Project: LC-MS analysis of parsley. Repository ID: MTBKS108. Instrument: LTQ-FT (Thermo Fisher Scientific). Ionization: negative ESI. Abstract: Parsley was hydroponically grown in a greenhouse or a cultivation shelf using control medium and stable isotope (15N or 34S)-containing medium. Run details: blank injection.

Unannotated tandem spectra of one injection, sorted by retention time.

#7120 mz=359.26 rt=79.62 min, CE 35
strong, above 25% of base peak at m/z 341.28.
weak, below 25% at m/z 325.29 / 343.42.

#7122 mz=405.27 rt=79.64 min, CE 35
strong, above 25% of base peak at m/z 359.22.
weak, below 25% at m/z 341.36 / 387.34.

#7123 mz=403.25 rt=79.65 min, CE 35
strong, above 25% of base peak at m/z 339.32 / 357.20.
weak, below 25% at m/z 229.14 / 247.33 / 321.43 / 325.55 / 341.10 / 358.99 / 367.17 / 371.23 / 385.27 / 385.88 / 387.35 / 395.32.

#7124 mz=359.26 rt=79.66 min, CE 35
strong, above 25% of base peak at m/z 341.33.
weak, below 25% at m/z 313.19 / 324.32 / 325.47 / 340.34 / 343.25.

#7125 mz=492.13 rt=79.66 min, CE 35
strong, above 25% of base peak at m/z 454.26 / 455.21 / 456.29.
weak, below 25% at m/z 321.16 / 337.55 / 343.15 / 407.05 / 424.31 / 424.99 / 445.34 / 446.26 / 473.67 / 475.53 / 483.98.

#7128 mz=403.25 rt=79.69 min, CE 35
strong, above 25% of base peak at m/z 339.41 / 357.22 / 385.29.
weak, below 25% at m/z 199.13 / 289.32 / 311.10 / 341.40 / 358.13 / 359.30 / 374.35 / 383.12 / 386.13 / 387.59.

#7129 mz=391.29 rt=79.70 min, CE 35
strong, above 25% of base peak at m/z 345.21 / 373.30.
weak, below 25% at m/z 259.00 / 279.28 / 305.31 / 327.42 / 337.23 / 347.30 / 355.55 / 375.16.

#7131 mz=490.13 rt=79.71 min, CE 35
strong, above 25% of base peak at m/z 454.23.
weak, below 25% at m/z 443.76 / 445.56 / 446.89 / 452.45 / 471.59 / 472.31.

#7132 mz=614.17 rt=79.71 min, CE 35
strong, above 25% of base peak at m/z 455.29 / 567.66 / 568.58 / 570.17 / 595.26 / 596.11 / 605.14.
weak, below 25% at m/z 402.66 / 439.70 / 490.93 / 514.21 / 523.59 / 549.91 / 613.90.

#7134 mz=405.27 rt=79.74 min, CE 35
strong, above 25% of base peak at m/z 343.39 / 389.36.
weak, below 25% at m/z 310.92 / 329.28 / 360.73 / 361.33.

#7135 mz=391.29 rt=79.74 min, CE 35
strong, above 25% of base peak at m/z 345.23 / 373.17.
weak, below 25% at m/z 299.39 / 327.41 / 337.12 / 347.16 / 355.03 / 356.98.

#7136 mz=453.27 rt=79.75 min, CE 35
strong, above 25% of base peak at m/z 407.35.
weak, below 25% at m/z 435.09.

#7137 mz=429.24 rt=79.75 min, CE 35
strong, above 25% of base peak at m/z 343.08 / 383.15 / 410.76.
weak, below 25% at m/z 281.21 / 292.95 / 321.41 / 323.33 / 325.42 / 339.34 / 341.48 / 384.98 / 392.00 / 411.61 / 413.24.

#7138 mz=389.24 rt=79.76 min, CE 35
strong, above 25% of base peak at m/z 371.32.
weak, below 25% at m/z 219.11 / 247.17 / 259.19 / 284.98 / 303.32 / 325.43 / 343.12 / 353.36 / 372.32 / 373.52.

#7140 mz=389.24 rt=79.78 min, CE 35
strong, above 25% of base peak at m/z 371.30.
weak, below 25% at m/z 157.17 / 177.21 / 191.09 / 219.06 / 295.14 / 303.30 / 317.20 / 343.16 / 344.82 / 353.41 / 357.32 / 372.34 / 373.35.

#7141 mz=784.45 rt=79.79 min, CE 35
strong, above 25% of base peak at m/z 454.23 / 455.25.
weak, below 25% at m/z 440.35 / 452.35 / 485.52 / 533.34 / 739.07 / 742.76 / 748.85 / 749.84 / 767.15 / 767.76.

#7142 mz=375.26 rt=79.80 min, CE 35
strong, above 25% of base peak at m/z 357.41.
weak, below 25% at m/z 131.19 / 209.55 / 231.30 / 259.37 / 303.54 / 318.05 / 329.11 / 331.24 / 339.21 / 341.36 / 343.34 / 355.20 / 356.72.

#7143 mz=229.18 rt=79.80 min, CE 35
strong, above 25% of base peak at m/z 183.10 / 184.89 / 209.00 / 211.12.
weak, below 25% at m/z 93.04 / 97.04 / 129.98 / 143.05 / 146.15 / 168.21 / 169.10 / 185.57 / 212.12 / 213.06.

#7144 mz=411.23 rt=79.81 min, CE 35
strong, above 25% of base peak at m/z 279.34 / 339.39 / 357.48 / 367.30 / 393.19 / 395.13.
weak, below 25% at m/z 293.36 / 319.24 / 341.28 / 342.98 / 350.98 / 365.10 / 368.33 / 375.14.

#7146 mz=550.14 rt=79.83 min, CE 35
strong, above 25% of base peak at m/z 219.89 / 454.31 / 514.39.
weak, below 25% at m/z 201.89 / 306.19 / 452.26 / 484.90 / 489.66 / 497.37 / 505.12 / 505.79 / 513.79 / 524.81 / 532.10.

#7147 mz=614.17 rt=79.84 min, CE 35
strong, above 25% of base peak at m/z 311.06 / 429.13 / 459.14 / 545.28 / 556.95 / 567.52 / 568.30 / 578.27 / 593.81 / 595.47 / 596.40 / 597.38 / 614.01.
weak, below 25% at m/z 389.39.

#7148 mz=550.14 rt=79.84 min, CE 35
strong, above 25% of base peak at m/z 221.96 / 456.25.
weak, below 25% at m/z 203.91 / 219.96 / 303.12 / 454.28 / 467.22 / 479.33 / 506.25 / 507.41 / 508.33 / 514.22 / 515.66 / 516.41.

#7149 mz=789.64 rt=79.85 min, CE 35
strong, above 25% of base peak at m/z 267.34 / 459.29 / 549.54 / 743.58.
weak, below 25% at m/z 441.62 / 457.42 / 535.42 / 708.86 / 720.82 / 723.34 / 725.79 / 751.43 / 753.07 / 762.27.

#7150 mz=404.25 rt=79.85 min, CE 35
strong, above 25% of base peak at m/z 340.43 / 357.43 / 358.26 / 385.88 / 386.48.
weak, below 25% at m/z 140.92 / 256.10 / 347.39 / 354.83 / 375.89 / 387.50 / 388.37 / 396.53 / 398.61.

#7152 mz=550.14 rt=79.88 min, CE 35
strong, above 25% of base peak at m/z 219.98 / 454.34 / 514.23.
weak, below 25% at m/z 201.93 / 306.37 / 407.28 / 408.19 / 505.10 / 505.96 / 523.71 / 531.46 / 532.50 / 533.14 / 543.46.

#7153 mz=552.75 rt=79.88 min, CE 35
strong, above 25% of base peak at m/z 221.96 / 456.30.
weak, below 25% at m/z 203.84 / 383.94 / 457.19 / 464.11 / 480.77 / 506.19 / 509.06 / 515.90 / 516.68 / 520.37 / 534.13 / 535.30.

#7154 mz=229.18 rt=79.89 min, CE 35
strong, above 25% of base peak at m/z 183.08 / 197.04 / 209.23 / 211.19.
weak, below 25% at m/z 85.03 / 95.01 / 157.19 / 167.28 / 168.98 / 183.82 / 185.05 / 193.05 / 202.26 / 229.17.

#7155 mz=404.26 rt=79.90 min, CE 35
strong, above 25% of base peak at m/z 340.41 / 357.76 / 358.40 / 386.27 / 388.48.
weak, below 25% at m/z 195.90 / 234.26 / 271.23 / 337.14 / 339.26 / 341.60 / 375.28 / 385.34 / 387.26.

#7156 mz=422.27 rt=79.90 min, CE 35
strong, above 25% of base peak at m/z 326.52 / 339.92 / 340.54 / 358.33 / 374.15 / 376.08 / 379.14 / 413.59.
weak, below 25% at m/z 293.25 / 318.26 / 358.94 / 380.17 / 380.80 / 404.30.

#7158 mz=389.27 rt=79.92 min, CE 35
strong, above 25% of base peak at m/z 371.31.
weak, below 25% at m/z 157.15 / 172.97 / 219.20 / 247.35 / 303.26 / 343.22 / 345.04 / 353.19 / 372.34 / 373.46.
